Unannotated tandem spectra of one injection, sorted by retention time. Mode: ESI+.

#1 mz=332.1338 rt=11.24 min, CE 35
108.1154: 2 / 152.1009: 7 / 170.1638: 8 /
314.1572: 100

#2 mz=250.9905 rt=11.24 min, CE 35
115.0192: 2 / 117.0811: 5 / 166.1595: 5 /
174.2001: 15 / 175.0537: 4 / 176.0194: 3 /
180.1925: 9 / 205.0646: 15 / 207.0520: 11 /
209.9986: 19 / 222.9066: 20 / 224.1337: 3 /
226.7980: 3 / 227.7496: 4 / 233.0098: 73 /
234.9731: 100 / 240.9507: 3 / 243.1715: 25

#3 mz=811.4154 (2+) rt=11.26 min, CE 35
308.2032: 4 / 456.2869: 3 / 666.0479: 22 /
666.8762: 4 / 680.0565: 81 / 680.9822: 13 /
722.6601: 19 / 723.4373: 3 / 727.9929: 8 /
736.2911: 100 / 737.0115: 97 / 737.9266: 6 /
780.1323: 3 / 788.1027: 30 / 789.0338: 8 /
793.1418: 11 / 794.0508: 7 / 801.3599: 3 /
802.1435: 7 / 994.4455: 6 / 995.4507: 4 /
1065.5286: 11 / 1066.4854: 8 / 1164.5217: 28 /
1165.5564: 12 / 1166.4784: 5 / 1221.4763: 9 /
1222.6262: 8

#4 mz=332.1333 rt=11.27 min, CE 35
108.1490: 2 / 152.0927: 7 / 170.1071: 9 /
314.1478: 100

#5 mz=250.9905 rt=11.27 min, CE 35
116.1513: 3 / 117.0842: 5 / 122.1317: 3 /
130.1694: 3 / 136.1467: 9 / 166.1296: 6 /
173.1819: 5 / 174.1550: 12 / 176.1628: 3 /
180.0560: 4 / 191.2159: 3 / 192.9517: 3 /
194.8266: 2 / 205.0779: 10 / 206.8880: 8 /
208.9798: 11 / 210.0718: 12 / 222.9848: 14 /
227.0098: 2 / 227.8187: 2 / 232.9346: 70 /
234.9958: 100 / 236.0593: 4 / 241.1571: 2 /
243.1700: 9

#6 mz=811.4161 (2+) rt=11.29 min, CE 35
308.1659: 2 / 456.1733: 2 / 555.3724: 2 /
666.0590: 12 / 667.0070: 2 / 680.0652: 48 /
681.0452: 9 / 722.6492: 14 / 727.6808: 5 /
728.5225: 3 / 736.5729: 100 / 737.5602: 20 /
787.8643: 10 / 788.5598: 10 / 793.1238: 7 /
793.9866: 5 / 801.4218: 2 / 802.0866: 5 /
994.4167: 5 / 1065.4690: 7 / 1066.5557: 5 /
1164.5396: 17 / 1165.5208: 10 / 1166.6139: 4 /
1221.4954: 7 / 1222.4854: 6 / 1223.5774: 2

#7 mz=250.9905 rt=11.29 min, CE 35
116.0811: 3 / 117.1292: 2 / 130.0968: 2 /
136.0699: 11 / 173.0920: 7 / 174.1436: 16 /
176.0096: 3 / 180.1475: 13 / 205.1488: 9 /
207.1681: 7 / 208.9402: 13 / 210.1028: 12 /
220.9843: 3 / 223.0842: 11 / 227.8656: 2 /
232.9378: 93 / 235.0169: 100 / 236.0403: 3 /
241.0529: 3 / 243.1998: 8

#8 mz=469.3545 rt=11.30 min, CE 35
264.2878: 6 / 295.0074: 5 / 300.7770: 9 /
313.2964: 6 / 321.0470: 32 / 325.1809: 10 /
335.3010: 12 / 336.1282: 9 / 337.0327: 13 /
340.0699: 8 / 352.8002: 7 / 363.1079: 6 /
371.1601: 17 / 378.9303: 38 / 381.9967: 7 /
396.8844: 6 / 397.6642: 9 / 410.9870: 9 /
422.0526: 14 / 422.9262: 100 / 423.9323: 64 /
424.7071: 22 / 426.9295: 9 / 427.9663: 7 /
445.8006: 7 / 451.0472: 71 / 453.0361: 16 /
454.9344: 13

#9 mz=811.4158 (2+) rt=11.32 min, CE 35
308.2634: 3 / 456.2240: 3 / 666.1557: 14 /
666.9313: 3 / 680.0738: 44 / 681.0522: 12 /
722.6379: 11 / 723.6524: 2 / 728.0543: 4 /
736.5651: 100 / 737.4872: 23 / 787.8622: 10 /
788.5629: 14 / 793.0760: 8 / 794.0165: 4 /
801.7839: 5 / 994.4428: 5 / 1065.4319: 6 /
1066.4714: 4 / 1164.5317: 15 / 1165.5048: 10 /
1166.5398: 4 / 1221.6140: 6 / 1222.5583: 4

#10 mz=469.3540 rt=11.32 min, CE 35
296.1299: 8 / 307.0175: 7 / 320.3057: 12 /
321.1402: 13 / 332.9126: 14 / 338.9688: 10 /
340.2498: 13 / 352.9543: 19 / 363.1700: 19 /
375.9732: 7 / 377.2364: 9 / 379.2197: 15 /
380.8550: 11 / 381.9928: 23 / 383.8775: 8 /
397.0547: 21 / 404.8957: 8 / 407.4327: 7 /
408.2324: 10 / 423.0069: 100 / 424.0135: 56 /
425.2839: 19 / 427.8337: 13 / 449.2095: 9 /
451.0515: 65 / 451.7502: 23 / 453.2117: 26 /
453.8629: 17

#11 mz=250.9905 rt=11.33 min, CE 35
116.0488: 5 / 117.1439: 3 / 118.1296: 3 /
122.1100: 3 / 134.9775: 3 / 136.1778: 11 /
161.0637: 2 / 172.8219: 5 / 173.9889: 27 /
174.9100: 3 / 180.1391: 9 / 186.9989: 2 /
193.0537: 2 / 194.1106: 2 / 205.1363: 9 /
206.0143: 3 / 207.0150: 10 / 208.9205: 14 /
209.9959: 19 / 222.8761: 17 / 227.9340: 2 /
232.2420: 13 / 233.0286: 62 / 235.0062: 100 /
236.0871: 6 / 243.1366: 15

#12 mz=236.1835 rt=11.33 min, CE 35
86.0939: 79 / 87.0896: 47 / 151.1134: 8 /
166.0799: 100 / 194.8844: 2 / 221.0694: 3

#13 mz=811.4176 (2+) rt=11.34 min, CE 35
308.3311: 2 / 666.0411: 7 / 666.8693: 3 /
679.8067: 25 / 680.4782: 29 / 681.5291: 3 /
722.6940: 11 / 723.4072: 2 / 727.8506: 4 /
736.6243: 100 / 737.5641: 17 / 788.0818: 16 /
788.9953: 6 / 793.4445: 10 / 794.6072: 3 /
802.0406: 4 / 994.4145: 3 / 1065.4985: 7 /
1066.4951: 5 / 1164.5618: 16 / 1165.5432: 10 /
1166.5654: 4 / 1221.5796: 5 / 1222.5436: 5

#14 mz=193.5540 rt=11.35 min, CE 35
114.0410: 16 / 117.0184: 11 / 121.0696: 3 /
123.0184: 3 / 135.0618: 8 / 137.0882: 4 /
147.0198: 37 / 148.9271: 100 / 150.0831: 14 /
151.1161: 15 / 152.0515: 45 / 153.0370: 10 /
156.9554: 3 / 165.0262: 24 / 166.0587: 3 /
166.9954: 3 / 169.9917: 4 / 170.8045: 7 /
175.0958: 44 / 176.1014: 41 / 177.0620: 98 /
177.9588: 78 / 179.0326: 13 / 184.0630: 8

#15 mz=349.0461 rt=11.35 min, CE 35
137.1691: 4 / 172.0745: 6 / 186.1107: 10 /
201.1731: 3 / 217.0852: 4 / 228.2649: 5 /
232.0953: 18 / 233.0773: 14 / 245.1138: 5 /
246.9615: 6 / 249.2697: 6 / 260.0087: 10 /
261.9757: 7 / 263.1461: 4 / 275.1595: 7 /
275.9971: 5 / 276.8617: 4 / 292.1561: 4 /
303.0690: 100 / 304.0106: 13 / 304.8849: 15 /
307.0198: 4 / 308.0993: 17 / 313.1271: 4 /
321.0399: 5 / 321.8509: 9 / 330.9837: 43 /
340.1375: 6

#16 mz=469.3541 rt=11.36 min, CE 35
262.1389: 3 / 273.9319: 5 / 275.1535: 5 /
276.0886: 4 / 295.0094: 4 / 321.0874: 5 /
333.2639: 4 / 334.0392: 5 / 335.1642: 4 /
336.1240: 5 / 352.9933: 5 / 355.1863: 3 /
377.4016: 4 / 382.2962: 4 / 384.3725: 3 /
408.8403: 3 / 422.0652: 16 / 423.1290: 100 /
424.1848: 24 / 424.9090: 3 / 427.1947: 3 /
428.2115: 10 / 441.8002: 3 / 445.9545: 5 /
446.8952: 3 / 451.0695: 11 / 452.3519: 4 /
453.6880: 8

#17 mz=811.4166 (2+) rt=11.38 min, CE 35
308.2379: 2 / 439.2300: 3 / 456.2573: 2 /
666.0960: 14 / 666.9870: 3 / 680.1203: 49 /
681.0386: 10 / 722.3806: 7 / 723.1376: 9 /
727.6036: 4 / 728.6295: 2 / 736.5823: 100 /
737.4728: 21 / 788.0752: 16 / 788.9976: 5 /
792.7827: 4 / 793.5095: 8 / 801.6480: 6 /
994.4072: 4 / 995.5079: 2 / 1065.4546: 7 /
1066.5200: 5 / 1164.5369: 17 / 1165.5791: 11 /
1166.6279: 4 / 1221.5778: 6 / 1222.6044: 4

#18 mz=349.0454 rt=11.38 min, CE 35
187.1553: 4 / 201.2295: 8 / 217.1452: 5 /
228.0020: 7 / 231.9730: 31 / 233.0652: 13 /
242.0965: 6 / 244.0716: 13 / 247.0729: 8 /
249.7345: 4 / 258.8481: 10 / 260.0680: 22 /
261.1068: 6 / 263.0652: 5 / 275.2357: 6 /
276.9672: 13 / 283.1815: 7 / 285.9340: 4 /
291.1490: 6 / 303.2061: 100 / 304.1931: 23 /
305.0385: 16 / 307.9037: 17 / 320.8393: 13 /
331.0516: 40 / 332.3088: 4 / 333.4136: 4 /
334.1320: 5

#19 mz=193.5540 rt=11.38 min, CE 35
109.1095: 4 / 113.9922: 7 / 117.1580: 9 /
121.1581: 5 / 133.0560: 5 / 136.1270: 3 /
137.1046: 8 / 147.0630: 37 / 149.0696: 75 /
150.0333: 8 / 151.9289: 40 / 161.1459: 7 /
165.0861: 16 / 166.1152: 4 / 169.9705: 4 /
170.9704: 4 / 175.0402: 54 / 175.9769: 33 /
176.9818: 100 / 177.9238: 68 / 179.0465: 14 /
183.9823: 3

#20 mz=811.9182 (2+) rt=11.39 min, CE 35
456.2976: 2 / 666.2691: 11 / 667.0558: 5 /
680.2730: 46 / 680.9427: 16 / 681.5513: 5 /
723.0364: 19 / 727.7905: 4 / 728.5767: 4 /
736.7919: 100 / 737.5201: 40 / 788.3176: 15 /
789.0649: 10 / 793.6140: 10 / 794.4968: 4 /
801.8768: 3 / 802.5424: 6 / 994.5356: 3 /
995.5016: 3 / 1065.4500: 3 / 1066.4602: 6 /
1067.3739: 3 / 1164.5583: 8 / 1165.5662: 21 /
1166.5421: 7 / 1221.7084: 3 / 1222.5939: 9 /
1223.5306: 2

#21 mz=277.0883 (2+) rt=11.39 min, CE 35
129.0475: 49 / 141.0665: 9 / 143.9037: 7 /
155.0235: 26 / 157.0613: 7 / 171.0793: 11 /
175.0957: 17 / 185.0096: 9 / 187.0099: 30 /
189.1044: 88 / 199.0117: 31 / 201.1484: 29 /
205.0497: 16 / 207.1673: 14 / 211.0281: 44 /
213.1492: 16 / 217.0147: 60 / 221.0317: 9 /
230.9125: 51 / 232.1503: 7 / 233.0523: 10 /
235.1904: 100 / 236.0949: 18 / 240.9308: 9 /
247.0218: 7 / 249.1949: 21 / 253.9080: 18 /
259.0588: 47

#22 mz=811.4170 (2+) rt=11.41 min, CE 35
456.2894: 3 / 665.7518: 7 / 666.5757: 11 /
680.0641: 47 / 681.0161: 15 / 722.6835: 13 /
723.4456: 4 / 727.7065: 3 / 728.4931: 3 /
736.5577: 100 / 737.5406: 22 / 788.1444: 20 /
789.1138: 6 / 793.1713: 5 / 794.0248: 5 /
801.6552: 6 / 994.4747: 4 / 1065.4667: 8 /
1066.4106: 6 / 1164.5122: 16 / 1165.5355: 13 /
1166.6405: 3 / 1221.5876: 7 / 1222.5762: 4

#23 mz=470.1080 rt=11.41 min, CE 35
276.0125: 11 / 321.9667: 3 / 335.8853: 4 /
360.0514: 4 / 378.0114: 18 / 424.0204: 100

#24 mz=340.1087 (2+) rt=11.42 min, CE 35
127.1731: 3 / 145.0235: 10 / 163.0006: 20 /
191.9930: 2 / 208.9612: 9 / 212.8139: 18 /
235.9018: 100 / 294.0820: 3 / 295.8927: 6 /
316.9213: 31 / 364.8716: 3 / 424.8994: 27 /
470.4353: 5 / 471.0678: 53

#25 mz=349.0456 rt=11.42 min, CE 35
136.1112: 9 / 201.0038: 7 / 204.9455: 6 /
228.8682: 10 / 232.0567: 55 / 232.9058: 8 /
243.9702: 13 / 244.9053: 21 / 247.0768: 48 /
257.1386: 5 / 260.0244: 18 / 261.0045: 6 /
273.1088: 11 / 283.1482: 28 / 285.0027: 8 /
288.9420: 11 / 300.7961: 17 / 302.1795: 13 /
303.1232: 98 / 304.0190: 10 / 304.8845: 22 /
312.9573: 16 / 319.0912: 6 / 320.2792: 7 /
321.3698: 5 / 330.9969: 100 / 340.7462: 14 /
341.9939: 6

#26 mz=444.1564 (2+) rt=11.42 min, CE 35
236.0943: 2 / 339.9495: 100 / 397.9784: 2 /
471.0698: 4

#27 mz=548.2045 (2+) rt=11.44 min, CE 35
339.3800: 40 / 386.9856: 26 / 398.4322: 19 /
399.9801: 74 / 410.8737: 24 / 421.3063: 16 /
427.4575: 15 / 435.5030: 17 / 437.4926: 25 /
466.6411: 30 / 473.4556: 53 / 483.4332: 35 /
502.0468: 100 / 505.9842: 41 / 510.4893: 20 /
529.7720: 34 / 533.5280: 32 / 535.9987: 51 /
536.6514: 67 / 576.2587: 27 / 583.5830: 44 /
585.1090: 28 / 594.1418: 25 / 642.3449: 24 /
644.8898: 39 / 673.9443: 74 / 674.9308: 20 /
682.2650: 39

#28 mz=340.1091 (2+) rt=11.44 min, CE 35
126.9973: 3 / 144.9757: 10 / 163.0673: 22 /
191.9229: 5 / 208.8576: 10 / 212.8848: 19 /
235.8591: 100 / 294.1003: 3 / 295.9688: 8 /
316.9402: 28 / 364.8103: 4 / 424.9398: 24 /
471.0603: 61

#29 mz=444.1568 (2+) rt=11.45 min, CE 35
236.0950: 5 / 316.9615: 3 / 339.9862: 100 /
341.0635: 3 / 425.0525: 2 / 471.1091: 5

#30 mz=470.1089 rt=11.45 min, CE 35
276.0264: 10 / 322.0065: 3 / 335.9058: 4 /
360.0427: 4 / 378.0287: 19 / 424.0053: 100

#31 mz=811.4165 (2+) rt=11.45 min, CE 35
308.1980: 4 / 456.2924: 3 / 666.1349: 21 /
667.0354: 4 / 680.0679: 86 / 680.9769: 19 /
722.6459: 21 / 723.5305: 6 / 727.5957: 5 /
728.3917: 4 / 736.3040: 83 / 737.0085: 100 /
738.0048: 9 / 788.0882: 35 / 788.9066: 9 /
793.4243: 16 / 794.5473: 3 / 801.2953: 5 /
802.0191: 7 / 994.4437: 6 / 1065.5168: 12 /
1066.4944: 6 / 1164.4486: 26 / 1165.4867: 19 /
1166.4435: 7 / 1221.5515: 8 / 1222.5514: 8 /
1223.6262: 4

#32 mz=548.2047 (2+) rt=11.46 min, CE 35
165.3440: 17 / 299.2181: 25 / 321.9043: 33 /
339.8563: 25 / 400.0445: 7 / 405.3254: 12 /
411.5319: 7 / 421.0642: 24 / 451.9529: 52 /
460.2107: 13 / 473.2560: 9 / 473.9899: 26 /
480.2183: 12 / 484.3094: 20 / 498.0886: 20 /
501.9886: 100 / 512.5949: 13 / 517.9362: 22 /
534.5519: 26 / 565.6623: 20 / 583.3812: 18 /
680.3853: 37 / 682.8002: 22 / 716.4180: 9 /
721.4097: 7 / 737.3992: 19 / 810.6924: 10 /
935.3408: 7

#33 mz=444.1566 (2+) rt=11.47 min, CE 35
236.0744: 4 / 340.0015: 100 / 340.6938: 3 /
425.0168: 2 / 471.1397: 9

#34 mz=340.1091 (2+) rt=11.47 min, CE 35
127.0911: 3 / 145.0116: 9 / 163.0051: 20 /
192.1371: 3 / 208.8494: 8 / 212.9204: 17 /
235.8896: 100 / 295.9599: 7 / 316.9435: 30 /
364.9708: 3 / 425.0181: 30 / 471.0191: 58

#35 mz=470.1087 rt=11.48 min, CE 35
275.9856: 10 / 322.0054: 3 / 335.8893: 4 /
360.0385: 5 / 378.0572: 19 / 388.0381: 2 /
423.9918: 100

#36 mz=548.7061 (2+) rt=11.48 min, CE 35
198.9095: 8 / 243.0814: 10 / 339.9650: 100 /
399.1862: 7 / 402.4311: 13 / 413.9261: 20 /
443.7642: 66 / 444.6498: 8 / 446.2559: 11 /
452.4335: 31 / 455.1887: 17 / 462.6633: 16 /
466.7866: 22 / 471.1485: 8 / 497.1813: 12 /
501.9066: 69 / 502.8236: 13 / 504.7962: 14 /
531.3269: 15 / 536.2133: 30 / 566.2020: 15 /
583.4255: 23 / 605.0439: 12 / 625.1378: 16 /
631.4714: 11 / 682.3043: 9 / 691.4117: 20 /
708.5065: 8

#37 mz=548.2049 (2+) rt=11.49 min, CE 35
182.1752: 20 / 184.4401: 24 / 262.9144: 20 /
399.0644: 19 / 405.7763: 46 / 413.8969: 20 /
425.0844: 13 / 432.2525: 30 / 435.2219: 12 /
452.5527: 22 / 461.1732: 26 / 469.2244: 22 /
473.1813: 21 / 475.5359: 25 / 483.3853: 27 /
493.4784: 30 / 499.1440: 35 / 502.0090: 48 /
504.7533: 15 / 518.4460: 29 / 522.9057: 46 /
530.0165: 56 / 536.3562: 100 / 583.6808: 21 /
605.4451: 14 / 661.3654: 32 / 674.2647: 40 /
804.9643: 16

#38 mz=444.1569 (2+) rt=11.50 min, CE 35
236.0975: 6 / 316.9445: 3 / 339.9662: 100 /
340.7067: 5 / 425.0798: 2 / 471.0241: 6

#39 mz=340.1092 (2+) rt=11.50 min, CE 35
145.0192: 11 / 162.9265: 19 / 192.0579: 4 /
208.7900: 10 / 212.9413: 20 / 235.8717: 100 /
294.0835: 2 / 295.9626: 6 / 316.9106: 34 /
364.8999: 4 / 378.9930: 2 / 424.9778: 27 /
471.0403: 65

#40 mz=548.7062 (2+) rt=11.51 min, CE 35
235.9695: 39 / 326.0623: 23 / 339.9566: 89 /
372.9816: 28 / 376.2329: 37 / 385.9095: 16 /
400.0388: 22 / 405.4114: 17 / 414.1290: 25 /
425.4684: 27 / 443.7726: 95 / 445.0100: 33 /
461.2490: 17 / 462.8515: 16 / 467.5005: 17 /
478.5662: 23 / 480.3088: 30 / 484.1154: 50 /
502.0624: 100 / 517.8151: 24 / 531.5184: 28 /
536.4081: 26 / 539.1890: 27 / 567.2374: 37 /
583.3289: 45 / 669.7566: 39 / 676.2844: 17 /
716.9004: 31

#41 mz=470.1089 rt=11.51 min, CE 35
276.0852: 10 / 321.9974: 3 / 335.9225: 5 /
360.1021: 5 / 377.9473: 21 / 423.9596: 100

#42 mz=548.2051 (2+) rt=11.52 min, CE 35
165.1125: 25 / 182.1576: 29 / 365.2617: 44 /
400.1816: 42 / 404.6796: 27 / 414.0974: 75 /
415.7889: 29 / 428.9301: 33 / 442.4913: 43 /
446.9141: 28 / 451.8629: 100 / 461.2332: 43 /
474.1333: 28 / 502.0846: 93 / 502.9405: 92 /
511.7769: 41 / 522.0151: 76 / 529.8909: 55 /
534.9062: 41 / 536.6767: 98 / 541.3052: 34 /
583.5133: 37 / 614.5786: 67 / 673.4620: 38 /
682.3660: 61 / 683.4660: 36 / 721.2532: 28 /
814.5142: 39

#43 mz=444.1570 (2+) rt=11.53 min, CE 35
235.9377: 5 / 316.9851: 3 / 339.9581: 100 /
425.0406: 2 / 471.0086: 8

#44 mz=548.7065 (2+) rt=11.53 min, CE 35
182.1296: 25 / 203.1772: 13 / 317.0436: 14 /
340.0380: 94 / 398.1191: 17 / 400.2642: 32 /
414.3990: 17 / 428.1363: 13 / 443.6194: 100 /
446.5286: 22 / 451.6279: 24 / 455.8516: 13 /
469.4039: 29 / 501.9162: 88 / 505.9850: 19 /
523.4568: 19 / 530.0218: 16 / 532.0142: 18 /
535.3712: 36 / 536.4078: 51 / 537.2690: 24 /
568.3623: 13 / 576.9796: 16 / 583.1636: 17 /
624.1821: 14 / 680.5142: 32 / 683.5555: 13 /
757.3265: 16

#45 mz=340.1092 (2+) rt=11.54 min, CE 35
127.0997: 3 / 145.0601: 9 / 162.9676: 21 /
191.9520: 3 / 209.0169: 8 / 212.9168: 22 /
235.8699: 100 / 294.0602: 5 / 295.8094: 6 /
316.9132: 31 / 365.0186: 3 / 424.9057: 27 /
470.9848: 59

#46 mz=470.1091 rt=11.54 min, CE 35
275.9968: 10 / 322.0187: 3 / 335.8684: 5 /
360.1147: 4 / 378.0293: 19 / 424.0252: 100

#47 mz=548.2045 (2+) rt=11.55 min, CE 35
331.2532: 19 / 380.2494: 31 / 414.0321: 41 /
416.0701: 18 / 444.3871: 14 / 452.0530: 100 /
456.1397: 21 / 460.3455: 17 / 482.3501: 18 /
484.1174: 17 / 499.0702: 17 / 500.5220: 27 /
502.0970: 95 / 503.5474: 20 / 512.0182: 20 /
522.2648: 54 / 530.2018: 34 / 533.9597: 22 /
536.0061: 64 / 537.0647: 81 / 576.5287: 26 /
583.3512: 77 / 673.8903: 58 / 681.9019: 14 /
683.4919: 38 / 706.9730: 13 / 725.4879: 19 /
738.8515: 19

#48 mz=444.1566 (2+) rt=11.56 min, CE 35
236.0500: 4 / 316.9707: 3 / 339.9677: 100 /
341.0057: 2 / 424.9337: 2 / 471.1107: 6

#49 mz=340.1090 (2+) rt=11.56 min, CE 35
127.0880: 2 / 145.0628: 10 / 162.9836: 22 /
208.8969: 11 / 212.8887: 21 / 235.9072: 100 /
294.0859: 2 / 296.0114: 7 / 316.9290: 30 /
364.8531: 4 / 424.4984: 5 / 425.1010: 25 /
471.0143: 69

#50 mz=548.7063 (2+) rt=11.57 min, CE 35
184.5790: 20 / 335.4262: 15 / 339.9424: 54 /
357.1069: 16 / 375.9288: 16 / 405.4447: 27 /
414.1631: 44 / 415.2177: 18 / 443.9662: 41 /
452.7653: 29 / 456.3194: 38 / 461.0132: 49 /
493.6957: 30 / 501.7001: 90 / 502.3691: 100 /
514.3421: 36 / 519.5891: 18 / 523.0562: 22 /
525.1328: 15 / 530.4766: 40 / 531.2746: 69 /
535.7590: 40 / 537.4349: 49 / 583.1751: 42 /
624.0392: 27 / 682.0048: 43 / 682.8274: 15 /
888.2051: 28

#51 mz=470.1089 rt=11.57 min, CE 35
276.0202: 11 / 322.0075: 3 / 335.9452: 5 /
359.9850: 5 / 378.0841: 20 / 387.9560: 2 /
423.9829: 100

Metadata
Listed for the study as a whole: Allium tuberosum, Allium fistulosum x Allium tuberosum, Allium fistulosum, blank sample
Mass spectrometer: LTQ-FT (Thermo Fisher Scientific)
This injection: organism: Allium fistulosum; cultivar: Nissatonegi; tissue: leaf
Title: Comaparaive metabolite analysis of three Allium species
